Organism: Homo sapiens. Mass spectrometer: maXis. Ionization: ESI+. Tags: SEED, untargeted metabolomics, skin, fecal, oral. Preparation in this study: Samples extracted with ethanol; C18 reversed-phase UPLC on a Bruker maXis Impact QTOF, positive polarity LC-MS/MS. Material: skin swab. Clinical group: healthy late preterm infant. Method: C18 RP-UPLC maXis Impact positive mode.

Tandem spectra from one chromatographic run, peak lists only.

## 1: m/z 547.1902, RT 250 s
337.102;1.000, 338.108;0.209, 233.076;0.138, 339.111;0.030

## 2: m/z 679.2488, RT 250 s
365.134;1.000, 337.101;0.498, 366.137;0.250, 338.104;0.104, 339.107;0.044, 367.137;0.023, 679.243;0.022

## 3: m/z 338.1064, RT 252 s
338.108;1.000, 215.022;0.489, 197.013;0.368, 105.032;0.365, 149.051;0.258, 285.065;0.201, 247.082;0.194

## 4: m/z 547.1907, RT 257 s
337.103;1.000, 338.107;0.228, 233.076;0.132, 339.106;0.025

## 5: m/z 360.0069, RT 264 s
163.074;1.000, 105.033;0.713, 313.202;0.096, 149.059;0.094, 97.065;0.069, 106.038;0.065, 165.090;0.059, 99.041;0.054

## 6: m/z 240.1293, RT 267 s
105.033;1.000, 163.074;0.250, 106.037;0.112, 95.049;0.054, 164.077;0.030, 77.039;0.026

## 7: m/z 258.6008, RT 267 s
105.033;1.000, 163.073;0.505, 215.020;0.424, 197.011;0.231, 179.002;0.184, 164.080;0.101, 106.035;0.070, 160.988;0.069, 95.050;0.062, 216.022;0.036

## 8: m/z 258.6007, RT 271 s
105.033;1.000, 215.021;0.583, 197.010;0.401, 163.074;0.371, 179.000;0.229, 160.989;0.122, 106.036;0.089, 216.024;0.053, 164.076;0.048, 95.049;0.041

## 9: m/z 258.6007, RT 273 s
105.033;1.000, 215.021;0.577, 197.010;0.427, 163.074;0.390, 179.000;0.216, 106.037;0.142, 160.990;0.110, 216.025;0.062, 164.077;0.045, 95.049;0.042

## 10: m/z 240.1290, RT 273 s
105.033;1.000, 163.074;0.246, 106.037;0.103, 95.049;0.054, 164.077;0.034, 77.039;0.027

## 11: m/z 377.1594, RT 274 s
258.099;1.000, 215.020;0.379, 197.011;0.221, 313.093;0.190, 105.033;0.187, 295.084;0.173, 178.999;0.105, 209.066;0.066, 163.075;0.050, 259.102;0.047

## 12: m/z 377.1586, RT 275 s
258.099;1.000, 215.020;0.550, 197.011;0.315, 295.082;0.313, 313.095;0.241, 179.000;0.211, 105.033;0.170, 209.067;0.146, 197.081;0.140, 191.058;0.128

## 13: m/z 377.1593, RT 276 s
258.099;1.000, 215.020;0.547, 295.083;0.400, 197.011;0.342, 313.093;0.230, 197.081;0.228, 179.000;0.202, 105.033;0.141, 209.066;0.102, 206.086;0.097

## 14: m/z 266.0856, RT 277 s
150.982;1.000, 168.994;0.474, 105.034;0.437, 253.014;0.409, 209.023;0.348, 212.984;0.248, 148.987;0.212, 191.013;0.160, 151.984;0.137, 230.993;0.132

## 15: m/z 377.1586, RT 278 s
258.099;1.000, 215.020;0.644, 295.082;0.471, 197.010;0.439, 313.093;0.267, 105.033;0.233, 197.081;0.227, 179.000;0.195, 209.067;0.126, 206.087;0.116

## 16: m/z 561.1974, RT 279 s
323.078;1.000, 341.088;0.753, 313.093;0.525, 295.083;0.383, 215.021;0.330, 197.010;0.182, 324.082;0.157, 261.109;0.145, 178.998;0.114, 342.092;0.111

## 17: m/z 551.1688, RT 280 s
331.058;1.000, 313.091;0.874, 295.083;0.748, 215.020;0.488, 197.011;0.299, 333.055;0.250, 313.051;0.172, 179.000;0.158, 277.071;0.136, 163.072;0.136

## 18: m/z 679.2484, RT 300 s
365.133;1.000, 337.102;0.600, 366.137;0.198, 367.115;0.120, 338.103;0.114, 243.133;0.050, 285.098;0.043, 332.103;0.037, 368.114;0.031, 443.194;0.028

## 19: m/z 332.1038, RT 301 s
149.058;1.000, 105.033;0.286, 150.062;0.113, 140.011;0.022

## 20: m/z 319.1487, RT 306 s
319.148;1.000, 197.111;0.323, 105.035;0.097, 106.036;0.083, 150.062;0.081, 197.012;0.075, 215.025;0.069, 151.064;0.061, 149.053;0.053

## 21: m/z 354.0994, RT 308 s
354.097;1.000, 197.010;0.409, 105.032;0.373, 243.054;0.302, 215.016;0.278, 267.118;0.240

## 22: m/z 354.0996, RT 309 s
354.100;1.000, 215.023;0.468, 121.030;0.384, 185.128;0.278, 149.058;0.260, 197.011;0.254, 171.029;0.236, 165.087;0.230

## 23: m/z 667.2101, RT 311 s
353.097;1.000, 337.102;0.626, 354.098;0.199, 338.106;0.082, 622.028;0.056, 355.102;0.028

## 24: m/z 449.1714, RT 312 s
149.058;1.000, 449.174;0.729, 337.020;0.550, 393.083;0.425, 149.021;0.217, 229.065;0.201, 149.095;0.127, 105.034;0.125, 447.233;0.121, 215.015;0.115

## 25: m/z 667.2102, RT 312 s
353.097;1.000, 337.102;0.663, 354.099;0.176, 338.104;0.150, 622.023;0.050, 609.247;0.029

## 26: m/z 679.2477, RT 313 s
353.096;1.000, 365.132;0.304, 337.100;0.153, 366.137;0.078, 354.101;0.069, 338.109;0.033, 149.058;0.025, 165.055;0.021

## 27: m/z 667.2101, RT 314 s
353.096;1.000, 337.101;0.833, 354.100;0.215, 609.247;0.198, 338.106;0.175, 549.228;0.081, 227.143;0.062, 335.178;0.053, 622.022;0.038, 610.250;0.037

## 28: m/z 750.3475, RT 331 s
695.282;1.000, 253.156;0.563, 635.262;0.495, 313.177;0.491, 409.160;0.274, 195.115;0.203, 575.245;0.191, 373.197;0.171, 254.159;0.158, 515.224;0.142

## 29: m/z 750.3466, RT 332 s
695.283;1.000, 253.157;0.609, 313.177;0.549, 635.264;0.342, 575.243;0.216, 409.159;0.207, 195.114;0.147, 515.219;0.117, 373.200;0.116, 254.159;0.099

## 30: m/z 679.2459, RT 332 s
365.132;1.000, 337.101;0.522, 366.136;0.191, 338.105;0.098, 367.130;0.036, 385.188;0.034, 351.207;0.025

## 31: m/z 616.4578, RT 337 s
540.000;1.000, 409.161;0.531, 477.986;0.429, 558.009;0.415, 337.101;0.411, 613.303;0.300, 475.985;0.299, 393.966;0.260, 303.117;0.225, 455.985;0.217

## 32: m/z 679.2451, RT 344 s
365.133;1.000, 337.101;0.484, 366.134;0.199, 338.100;0.054, 367.143;0.047, 369.084;0.045, 217.044;0.041, 677.442;0.032, 677.353;0.025, 149.057;0.022

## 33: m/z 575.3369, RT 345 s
337.101;1.000, 261.107;0.540, 365.132;0.287, 338.106;0.231, 227.124;0.178, 189.110;0.106, 171.098;0.077, 262.113;0.077, 125.096;0.076, 366.135;0.075

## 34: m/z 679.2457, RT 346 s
365.132;1.000, 337.101;0.615, 366.136;0.216, 338.106;0.139, 677.376;0.053, 437.190;0.042, 367.143;0.032, 363.196;0.031, 677.434;0.028, 438.198;0.028

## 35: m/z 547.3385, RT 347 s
337.100;1.000, 547.341;0.555, 338.105;0.193, 233.075;0.162, 545.336;0.065, 234.079;0.050, 339.107;0.030, 209.071;0.027, 215.022;0.027, 261.102;0.026

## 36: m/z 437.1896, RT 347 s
437.187;1.000, 435.272;0.192, 197.013;0.123, 215.022;0.106, 149.055;0.071, 225.048;0.056, 105.034;0.054

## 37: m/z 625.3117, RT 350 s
622.022;1.000, 623.026;0.269, 540.001;0.116, 477.984;0.045, 558.009;0.041, 393.966;0.026, 455.983;0.025, 475.989;0.024, 625.315;0.021

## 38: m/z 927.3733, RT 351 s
927.374;1.000, 867.354;0.257, 868.356;0.117, 807.332;0.077, 869.363;0.043, 747.318;0.037, 365.209;0.036, 808.337;0.032, 425.228;0.032, 305.187;0.022

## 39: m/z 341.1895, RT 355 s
163.073;1.000, 105.034;0.622, 341.189;0.285, 95.085;0.125, 215.019;0.094, 285.127;0.070, 149.056;0.063, 163.107;0.058, 111.041;0.056, 106.036;0.054

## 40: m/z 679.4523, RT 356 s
679.453;1.000, 365.131;0.368, 337.100;0.232, 366.136;0.093, 338.105;0.050, 363.117;0.042, 365.085;0.026, 367.199;0.025, 367.139;0.018, 677.434;0.015

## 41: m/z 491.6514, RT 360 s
334.093;1.000, 149.058;0.542, 105.033;0.295, 475.103;0.286, 371.077;0.121, 335.096;0.120, 215.020;0.098, 389.087;0.083, 476.106;0.082, 285.062;0.080

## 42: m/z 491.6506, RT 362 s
334.093;1.000, 149.058;0.524, 475.102;0.282, 105.033;0.281, 335.095;0.127, 371.077;0.117, 215.020;0.095, 476.105;0.083, 389.088;0.082, 285.062;0.079

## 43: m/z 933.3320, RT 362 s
619.219;1.000, 620.223;0.365, 621.221;0.113, 637.229;0.109, 469.043;0.078, 638.232;0.039, 622.224;0.024

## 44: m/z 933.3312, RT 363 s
619.219;1.000, 620.222;0.337, 621.220;0.107, 637.229;0.104, 469.044;0.074, 638.234;0.036, 669.324;0.031, 622.222;0.026

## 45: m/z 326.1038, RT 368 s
149.058;1.000, 105.033;0.647, 199.043;0.155, 150.062;0.101, 201.039;0.076, 225.056;0.074, 106.036;0.067, 207.045;0.052, 303.071;0.045, 181.030;0.044

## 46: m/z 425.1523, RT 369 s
425.152;1.000, 105.033;0.119, 149.061;0.071, 271.071;0.065, 285.064;0.056, 215.021;0.046, 303.115;0.034, 245.035;0.033, 263.038;0.032

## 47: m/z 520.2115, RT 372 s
149.057;1.000, 150.060;0.112, 105.032;0.092, 193.084;0.080, 337.123;0.041, 184.071;0.035

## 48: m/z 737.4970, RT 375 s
737.495;1.000, 734.312;0.051, 674.292;0.032, 735.310;0.026, 337.101;0.019, 427.196;0.012, 614.273;0.012, 735.477;0.012, 735.416;0.012, 421.208;0.012

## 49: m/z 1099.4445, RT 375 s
1099.443;1.000, 1039.424;0.154, 1040.426;0.075, 979.399;0.039, 1041.432;0.023, 537.276;0.020, 980.402;0.017, 563.296;0.014, 919.380;0.014, 417.244;0.012

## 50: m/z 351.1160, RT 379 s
351.116;1.000, 233.077;0.297, 105.030;0.094, 197.008;0.086, 215.018;0.083, 149.059;0.055

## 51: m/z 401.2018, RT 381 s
401.203;1.000, 149.057;0.355, 345.138;0.351, 105.033;0.224, 215.018;0.168, 197.012;0.105, 163.073;0.072, 346.144;0.071, 133.964;0.069, 329.195;0.065

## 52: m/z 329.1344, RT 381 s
149.058;1.000, 163.073;0.564, 119.048;0.466, 105.033;0.267, 150.061;0.073, 164.075;0.058, 120.052;0.033, 91.050;0.027

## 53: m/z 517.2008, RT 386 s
149.058;1.000, 150.061;0.107, 105.033;0.100, 193.083;0.046, 113.058;0.029

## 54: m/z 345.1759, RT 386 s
345.176;1.000, 163.074;0.587, 105.032;0.449, 289.116;0.392, 149.057;0.139, 233.051;0.134, 215.039;0.108, 119.047;0.082, 106.038;0.079, 164.079;0.073

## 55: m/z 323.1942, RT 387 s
136.998;1.000, 155.008;0.126, 109.003;0.114, 138.003;0.041, 211.069;0.039

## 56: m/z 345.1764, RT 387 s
163.072;1.000, 105.032;0.768, 345.176;0.747, 289.113;0.334, 149.058;0.261, 119.048;0.199, 233.052;0.151, 164.078;0.145, 215.048;0.061, 106.036;0.056

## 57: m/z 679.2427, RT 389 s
365.131;1.000, 337.100;0.543, 366.135;0.224, 351.115;0.144, 338.103;0.120, 367.142;0.033, 352.122;0.031, 677.376;0.026, 337.049;0.025, 339.102;0.024

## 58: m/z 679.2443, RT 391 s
365.131;1.000, 337.100;0.616, 366.134;0.232, 338.104;0.114, 367.139;0.033, 677.402;0.023, 365.039;0.021, 365.207;0.021

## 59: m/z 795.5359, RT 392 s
795.534;1.000, 227.125;0.012, 337.101;0.009, 792.459;0.008, 793.517;0.008

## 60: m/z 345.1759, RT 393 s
163.073;1.000, 105.032;0.822, 164.076;0.114, 106.036;0.062
